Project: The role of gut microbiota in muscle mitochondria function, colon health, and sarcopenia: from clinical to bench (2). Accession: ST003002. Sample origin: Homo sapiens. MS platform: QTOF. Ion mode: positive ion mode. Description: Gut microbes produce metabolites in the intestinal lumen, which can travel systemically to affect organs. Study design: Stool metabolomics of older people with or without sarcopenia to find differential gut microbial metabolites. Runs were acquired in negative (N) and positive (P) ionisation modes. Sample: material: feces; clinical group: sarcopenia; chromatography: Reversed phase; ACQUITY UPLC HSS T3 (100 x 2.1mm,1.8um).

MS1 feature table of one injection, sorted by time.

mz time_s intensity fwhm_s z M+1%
132.958 101 4.7e2 55 - -
138.055 101 3.5e2 5 - -
70.958 101 9.1e2 63 - -
182.081 101 6.6e2 8 - -
172.097 101 4.4e2 4 - -
130.050 101 2.6e2 3 - -
119.035 102 7.9e2 4 - -
299.170 102 7.2e2 6 - -
277.076 102 6.2e2 5 - -
196.045 102 6.0e2 4 - -
98.962 102 3.9e2 8 - -
206.093 102 1.9e3 4 - -
203.139 102 1.6e3 6 - -
130.087 102 9.3e2 4 - -
252.999 102 4.2e2 5 - -
227.102 102 3.9e2 6 - -
225.122 102 3.5e2 7 - -
177.013 103 1.1e3 5 - -
298.090 103 6.0e2 5 - -
227.995 103 5.5e2 5 - -
215.040 103 5.4e2 5 - -
203.972 103 4.5e2 5 - -
112.050 103 4.5e2 3 - -
160.134 103 3.7e2 6 - -
82.014 103 3.5e2 4 - -
122.096 103 3.5e2 8 - -
108.996 103 3.5e2 4 - -
144.103 103 2.4e2 4 - -
318.003 103 1.8e3 3 1 21
87.044 103 1.1e3 5 - -
56.966 103 7.8e2 6 - -
287.062 103 7.4e2 3 - -
249.010 103 6.8e2 4 - -
112.075 103 5.9e2 17 - -
325.020 103 5.2e2 2 - -
245.100 103 4.2e2 5 - -
81.033 103 3.9e2 8 - -
115.039 103 3.9e2 3 - -
143.118 103 3.5e2 4 - -
255.973 103 3.2e2 3 - -
180.064 103 2.9e2 3 - -
251.139 103 2.7e2 3 - -
171.982 104 1.6e3 6 - -
212.023 104 1.1e3 5 - -
231.017 104 1.1e3 5 - -
219.133 104 8.3e2 6 - -
276.108 104 7.7e2 5 - -
229.038 104 7.6e2 5 - -
339.165 104 4.6e2 3 - -
215.139 104 3.8e2 9 - -
241.117 104 3.4e2 3 - -
166.073 104 1.5e3 4 - -
189.124 104 1.3e3 5 - -
298.114 104 1.3e3 3 - -
275.079 104 6.5e2 3 - -
268.966 104 4.5e2 4 - -
165.057 104 4.1e2 4 - -
127.075 104 3.9e2 11 - -
183.076 104 3.1e2 3 - -
203.059 105 1.7e3 4 - -
233.149 105 1.2e3 6 - -
407.152 105 1.1e3 3 - -
101.060 105 8.9e2 9 - -
239.140 105 6.1e2 7 - -
293.243 105 5.5e2 6 - -
170.081 105 5.1e2 11 - -
187.040 105 5.0e2 2 - -
172.000 105 4.2e2 5 - -
203.091 105 3.8e2 4 - -
213.123 105 3.6e2 3 - -
147.047 105 1.2e3 3 - -
155.070 105 5.2e2 4 - -
151.060 105 4.6e2 6 - -
170.002 105 4.3e2 3 - -
253.155 105 3.4e2 4 - -
111.044 105 3.4e2 7 - -
217.035 105 3.4e2 5 - -
119.053 105 3.4e2 2 - -
209.078 106 3.9e2 2 - -
209.128 106 9.4e2 5 - -
297.101 106 5.3e2 4 - -
200.022 106 4.2e2 3 - -
142.123 106 3.9e2 2 - -
232.083 106 3.8e2 2 - -
195.113 106 3.2e2 4 - -
275.110 107 1.1e3 3 - -
88.076 107 8.1e2 5 - -
329.206 107 6.7e2 3 - -
279.170 107 5.8e2 7 - -
246.145 107 3.7e2 5 - -
249.124 107 3.3e2 5 - -
81.070 107 3.9e2 10 - -
336.074 107 3.6e2 2 - -
195.147 108 7.1e2 4 - -
481.187 108 4.0e2 4 - -
149.060 108 2.0e3 4 - -
91.055 108 1.6e3 4 - -
204.033 108 1.4e3 4 - -
93.070 108 1.2e3 4 - -
267.028 108 1.1e3 4 - -
369.111 108 9.3e2 3 - -
188.068 108 5.6e2 3 - -
286.036 108 5.2e2 3 - -
159.971 108 2.7e2 5 - -
79.055 109 1.6e3 4 - -
339.039 109 1.1e3 4 - -
175.008 109 1.1e3 4 - -
210.050 109 9.8e2 4 - -
260.160 109 6.3e2 6 - -
280.026 109 5.5e2 4 - -
289.010 109 5.2e2 3 - -
157.141 109 4.9e2 4 - -
248.076 109 4.5e2 3 - -
279.018 109 4.4e2 2 - -
119.073 109 4.0e2 3 - -
105.045 109 6.9e2 4 - -
237.124 109 5.3e2 18 - -
469.311 109 3.8e2 3 - -
329.134 110 1.3e3 3 - -
113.060 110 8.0e2 4 - -
390.652 110 4.3e2 7 - -
289.139 110 3.5e2 3 - -
85.029 111 1.0e3 5 - -
185.081 111 9.8e2 5 - -
282.119 111 9.7e2 3 - -
615.281 111 7.7e2 2 - -
328.196 111 5.3e2 5 - -
150.092 111 4.0e2 3 - -
243.126 111 4.0e2 2 - -
279.143 111 1.4e3 4 - -
188.128 111 6.6e2 3 - -
168.055 111 4.5e2 3 - -
70.943 111 3.5e2 7 - -
161.081 111 2.9e2 3 - -
261.134 112 7.3e2 4 - -
151.061 112 7.1e2 3 - -
167.056 112 7.0e2 3 - -
200.022 112 4.1e2 4 - -
170.129 112 3.9e2 4 - -
254.103 112 3.6e2 3 - -
185.103 112 3.5e2 3 - -
189.991 112 3.3e2 5 - -
263.096 112 1.6e3 4 - -
265.080 112 6.2e2 3 - -
215.990 112 4.1e2 22 - -
309.180 113 1.9e3 4 1 27
352.197 113 8.2e2 3 - -
252.017 113 5.5e2 4 - -
137.045 113 5.0e2 6 - -
122.072 113 4.0e2 5 - -
100.974 113 3.6e2 2 - -
327.003 113 3.4e2 4 - -
107.967 113 3.3e2 12 - -
74.061 113 2.2e2 4 - -
169.097 113 1.2e3 4 - -
136.040 113 6.8e2 10 - -
290.160 113 6.6e2 4 - -
194.068 113 5.8e2 3 - -
203.059 113 5.7e2 3 - -
285.181 113 4.3e2 3 - -
256.126 113 3.9e2 2 - -
249.125 113 2.6e2 4 - -
203.139 114 1.3e3 5 - -
393.172 114 1.0e3 9 - -
209.101 114 7.3e2 5 - -
210.113 114 5.0e2 11 - -
268.103 114 4.1e2 5 - -
115.953 114 3.9e2 44 - -
190.107 114 3.6e2 2 - -
299.196 114 7.5e2 4 - -
145.008 114 6.9e2 75 - -
210.160 114 4.9e2 2 - -
133.050 114 4.7e2 2 - -
409.196 114 4.6e2 3 - -
268.106 114 4.5e2 6 - -
227.102 114 3.4e2 4 - -
225.122 114 3.4e2 5 - -
281.149 115 6.2e2 12 - -
266.149 115 4.5e2 3 - -
265.115 115 4.4e2 11 - -
359.192 115 4.0e2 2 - -
146.117 115 3.9e2 7 - -
217.038 115 3.9e2 10 - -
200.091 115 3.1e2 2 - -
212.091 115 2.8e2 4 - -
229.154 115 1.1e3 5 - -
266.108 115 5.8e2 5 - -
308.171 115 5.3e2 3 - -
128.070 115 3.8e2 5 - -
95.049 115 2.7e2 5 - -
203.091 116 7.6e2 4 - -
321.142 116 7.6e2 5 - -
97.029 116 7.0e2 5 - -
114.092 116 6.5e2 4 - -
261.098 116 4.0e2 2 - -
303.163 116 3.6e2 2 - -
127.956 116 2.8e2 7 - -
258.217 116 9.5e2 4 - -
243.132 116 4.4e2 7 - -
142.954 116 4.2e2 28 - -
308.196 116 4.1e2 3 - -
187.180 116 3.4e2 2 - -
195.111 117 1.5e3 4 - -
193.973 117 2.2e2 5 - -
200.035 117 7.8e2 4 - -
112.991 117 6.4e2 4 - -
211.118 117 4.8e2 3 - -
262.981 117 3.2e2 6 - -
190.943 117 2.8e2 2 - -
198.044 118 1.4e3 3 - -
273.029 118 5.5e2 3 - -
144.066 118 5.5e2 4 - -
69.515 118 4.5e2 22 - -
78.023 118 4.2e2 14 - -
82.065 118 4.2e2 4 - -
187.977 118 3.3e2 3 - -
214.108 118 4.5e2 5 - -
252.122 118 3.6e2 2 - -
242.112 118 3.0e2 3 - -
313.089 118 2.8e2 3 - -
184.108 119 5.3e2 2 - -
84.045 119 4.9e2 23 - -
239.138 119 4.0e2 5 - -
96.961 119 3.9e2 40 - -
126.999 119 3.2e2 4 - -
111.044 119 3.1e2 5 - -
332.148 119 5.0e2 2 - -
334.107 119 4.5e2 2 - -
217.155 119 3.5e2 2 - -
158.019 119 3.1e2 8 - -
122.071 119 2.8e2 3 - -
194.103 120 1.6e3 3 - -
187.064 120 1.4e3 104 - -
113.963 120 8.2e2 63 - -
158.082 120 8.2e2 14 - -
244.097 120 4.6e2 2 - -
140.071 120 3.9e2 3 - -
234.128 120 3.9e2 2 - -
191.022 120 3.9e2 16 - -
325.111 120 3.8e2 2 - -
259.939 120 3.8e2 7 - -
219.112 120 3.5e2 6 - -
74.932 120 3.3e2 8 - -
209.132 120 3.1e2 3 - -
142.123 120 1.4e3 3 - -
208.133 120 1.4e3 4 - -
481.187 120 1.3e3 5 - -
190.049 120 3.4e2 4 - -
284.196 120 3.0e2 2 - -
209.129 120 2.8e2 5 - -
448.203 121 8.1e2 5 - -
227.102 121 5.4e2 3 - -
156.113 121 4.7e2 3 - -
274.108 121 3.5e2 2 - -
451.177 121 2.5e2 3 - -
281.106 121 1.5e3 3 - -
159.150 121 1.1e3 4 - -
211.108 121 5.9e2 3 - -
223.144 121 4.5e2 9 - -
209.092 121 3.2e2 2 - -
61.527 121 3.0e2 5 - -
170.996 122 1.9e3 4 - -
313.187 122 5.2e2 3 - -
118.086 122 5.1e2 5 - -
231.018 122 4.5e2 2 - -
124.991 122 3.8e2 2 - -
279.136 122 3.8e2 6 - -
207.113 122 3.5e2 2 - -
101.060 122 2.8e2 3 - -
245.982 122 7.4e2 3 - -
393.201 122 6.7e2 4 - -
142.086 122 6.4e2 5 - -
212.023 122 5.8e2 3 - -
238.165 122 4.8e2 2 - -
177.014 122 4.4e2 2 - -
423.183 122 3.3e2 2 - -
222.075 122 2.8e2 3 - -
308.196 123 6.6e2 3 - -
112.075 123 6.5e2 5 - -
196.097 123 5.6e2 8 - -
401.188 123 5.2e2 2 - -
261.143 123 3.8e2 3 - -
90.056 123 1.8e3 3 - -
184.096 123 1.3e3 3 - -
129.536 123 7.6e2 2 - -
146.117 123 5.7e2 10 - -
333.050 123 4.9e2 2 - -
235.107 123 2.9e2 5 - -
91.015 124 5.7e2 36 - -
254.149 124 5.0e2 2 - -
239.089 124 4.6e2 60 - -
203.175 124 4.0e2 2 - -
283.117 124 3.0e2 5 - -
228.123 124 1.4e3 3 - -
354.151 125 1.9e3 3 1 22
299.170 125 4.6e2 2 - -
144.102 125 4.5e2 3 - -
70.029 125 3.4e2 4 - -
209.128 125 3.0e2 3 - -
269.186 125 1.4e3 4 - -
175.028 125 8.9e2 105 - -
293.185 125 7.7e2 3 - -
338.206 125 3.8e2 2 - -
68.994 126 6.6e2 35 - -
267.170 126 3.8e2 4 - -
184.133 126 3.1e2 2 - -
80.025 126 2.7e2 4 - -
213.123 126 8.5e2 2 - -
295.165 126 8.2e2 4 - -
186.058 126 7.0e2 3 - -
262.981 126 3.6e2 13 - -
136.076 126 3.3e2 2 - -
359.265 126 3.0e2 3 - -
229.154 127 1.5e3 5 - -
69.994 127 6.2e2 47 - -
137.060 127 4.0e2 3 - -
254.103 127 3.8e2 4 - -
179.070 127 3.4e2 7 - -
126.999 127 3.1e2 4 - -
253.114 127 2.6e2 4 - -
312.202 127 6.5e2 3 - -
325.175 127 4.5e2 3 - -
136.062 127 4.1e2 11 - -
74.932 127 3.2e2 11 - -
244.238 128 7.5e2 4 - -
273.191 128 4.8e2 3 - -
158.082 128 4.3e2 2 - -
127.039 128 3.6e2 6 - -
293.063 128 1.2e3 3 - -
239.140 128 4.2e2 4 - -
271.081 129 1.8e3 3 - -
311.073 129 5.7e2 2 - -
253.070 129 4.6e2 2 - -
259.940 129 3.6e2 3 - -
107.967 129 3.0e2 4 - -
181.072 129 8.9e2 2 - -
122.964 129 5.2e2 88 - -
152.071 129 3.6e2 2 - -
200.092 129 2.5e2 3 - -
214.106 129 2.5e2 4 - -
170.129 130 5.0e2 4 - -
363.191 130 4.9e2 2 - -
161.011 130 2.9e2 4 - -
185.103 130 9.2e2 4 - -
240.085 130 4.0e2 6 - -
191.022 130 3.2e2 18 - -
331.950 131 5.1e2 43 - -
111.044 131 3.8e2 11 - -
137.027 131 2.8e2 5 - -
224.128 131 7.2e2 5 - -
128.070 131 6.4e2 4 - -
178.108 131 5.5e2 2 - -
238.166 131 4.5e2 2 - -
253.153 131 4.2e2 4 - -
132.102 131 3.2e2 19 - -
72.081 132 9.5e2 7 - -
156.139 132 8.3e2 3 - -
238.071 132 6.4e2 5 - -
218.102 132 5.0e2 5 - -
165.054 132 4.0e2 8 - -
317.114 132 3.0e2 5 - -
701.281 132 6.2e2 8 - -
197.079 132 4.5e2 15 - -
97.065 132 4.1e2 10 - -
331.197 132 2.8e2 2 - -
215.090 132 2.8e2 5 - -
130.050 132 2.5e2 4 - -
99.979 133 1.3e3 103 - -
421.167 133 1.2e3 3 - -
293.185 133 7.5e2 3 - -
137.060 133 5.4e2 4 - -
83.050 133 3.8e2 4 - -
111.984 133 3.2e2 8 - -
278.222 133 2.8e2 3 - -
255.134 133 1.5e3 3 - -
284.196 133 9.4e2 4 - -
175.123 133 8.3e2 3 - -
148.112 133 6.4e2 3 - -
277.116 133 5.3e2 4 - -
541.240 133 3.0e2 4 - -
133.928 133 2.7e2 7 - -
200.022 134 3.5e2 18 - -
109.064 134 3.1e2 10 - -
194.038 134 4.5e2 5 - -
116.071 134 4.0e2 61 - -
69.515 134 3.5e2 5 - -
555.203 134 2.8e2 5 - -
259.939 134 2.6e2 7 - -
225.123 135 1.1e3 3 - -
308.196 135 1.1e3 3 - -
222.086 135 9.2e2 4 - -
157.084 135 7.9e2 4 - -
188.067 135 6.3e2 3 - -
239.174 135 5.3e2 3 - -
181.086 135 4.6e2 27 - -
267.133 135 3.8e2 5 - -
143.118 136 1.7e3 3 - -
230.042 136 1.2e3 3 - -
230.138 136 1.1e3 3 - -
98.060 136 9.2e2 3 - -
